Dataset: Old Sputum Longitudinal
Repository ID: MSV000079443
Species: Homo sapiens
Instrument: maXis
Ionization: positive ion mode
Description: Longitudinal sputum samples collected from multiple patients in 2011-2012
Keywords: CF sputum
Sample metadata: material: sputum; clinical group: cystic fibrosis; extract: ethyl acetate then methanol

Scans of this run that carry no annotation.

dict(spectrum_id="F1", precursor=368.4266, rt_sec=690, moz=[112.109, 195.129, 223.027, 227.042, 229.001, 240.263, 283.029, 285.006, 293.760, 324.318, 327.192, 328.806, 342.978, 351.171], intensity=[550, 584, 775, 494, 617, 651, 763, 741, 494, 999, 494, 584, 640, 617])

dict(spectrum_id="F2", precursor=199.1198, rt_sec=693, moz=[142.051, 143.067, 143.966, 155.080, 156.073, 157.076, 158.088, 169.070, 170.085, 171.103, 182.078, 183.087, 184.097, 185.113], intensity=[210, 226, 207, 295, 226, 195, 318, 999, 226, 268, 329, 302, 769, 264])

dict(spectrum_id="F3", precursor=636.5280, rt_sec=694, moz=[48.064, 137.129, 147.096, 153.010, 171.009, 194.990, 214.011, 249.075, 281.107, 283.254, 601.486, 602.479, 603.480, 604.482], intensity=[276, 529, 262, 285, 368, 350, 304, 373, 318, 299, 999, 663, 667, 276])

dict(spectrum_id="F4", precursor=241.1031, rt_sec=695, moz=[159.084, 171.108, 183.096, 184.090, 199.124, 208.098, 209.097, 211.113, 212.125, 213.152, 223.128, 224.123, 225.131, 226.149], intensity=[426, 488, 519, 434, 472, 472, 767, 465, 418, 480, 480, 999, 844, 449])

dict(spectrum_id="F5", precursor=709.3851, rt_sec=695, moz=[71.972, 165.085, 307.153, 446.985, 481.353, 530.872, 536.982, 601.498, 641.472, 695.342, 705.525, 706.520, 707.536, 709.386], intensity=[380, 760, 500, 478, 387, 415, 478, 401, 725, 387, 556, 514, 999, 408])

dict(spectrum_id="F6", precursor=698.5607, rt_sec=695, moz=[161.055, 181.043, 181.085, 191.067, 209.079, 235.054, 253.067, 254.070, 309.132, 327.141, 339.286, 340.290, 364.261, 561.523], intensity=[78, 218, 99, 78, 102, 140, 911, 287, 143, 145, 999, 124, 147, 160])

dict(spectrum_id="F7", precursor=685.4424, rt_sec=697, moz=[157.028, 163.067, 182.141, 236.063, 253.066, 269.006, 273.239, 295.355, 357.062, 358.065, 415.271, 599.919, 643.584, 685.435], intensity=[236, 240, 232, 232, 342, 232, 268, 212, 228, 244, 244, 228, 224, 999])

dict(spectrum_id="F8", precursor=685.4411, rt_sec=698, moz=[221.047, 221.089, 223.057, 253.068, 254.075, 279.224, 283.174, 305.166, 305.211, 429.108, 554.328, 566.188, 665.436, 685.434], intensity=[102, 97, 131, 152, 91, 90, 88, 93, 93, 90, 87, 94, 87, 999])

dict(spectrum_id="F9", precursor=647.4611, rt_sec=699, moz=[121.006, 137.001, 154.978, 164.105, 172.012, 195.118, 262.263, 269.254, 278.207, 392.309, 491.843, 604.493, 610.893, 647.456], intensity=[577, 629, 429, 437, 400, 400, 584, 533, 444, 777, 459, 584, 414, 999])

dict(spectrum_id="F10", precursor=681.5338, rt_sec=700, moz=[144.123, 181.043, 235.054, 253.063, 299.057, 355.069, 425.146, 429.083, 551.324, 552.326, 564.055, 607.383, 608.390, 664.464], intensity=[257, 474, 383, 999, 203, 182, 453, 266, 294, 198, 233, 712, 360, 336])

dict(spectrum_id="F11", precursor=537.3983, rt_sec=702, moz=[183.952, 231.092, 239.240, 245.064, 266.275, 279.173, 299.060, 359.031, 363.136, 368.147, 372.961, 481.270, 522.521, 537.392], intensity=[173, 148, 193, 157, 129, 161, 206, 206, 161, 145, 129, 167, 244, 999])

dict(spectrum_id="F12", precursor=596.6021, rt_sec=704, moz=[133.079, 149.032, 178.995, 180.985, 194.990, 212.999, 228.999, 311.290, 312.320, 313.322, 330.338, 435.278, 521.267, 596.593], intensity=[167, 100, 169, 102, 290, 252, 103, 372, 615, 128, 115, 198, 105, 999])
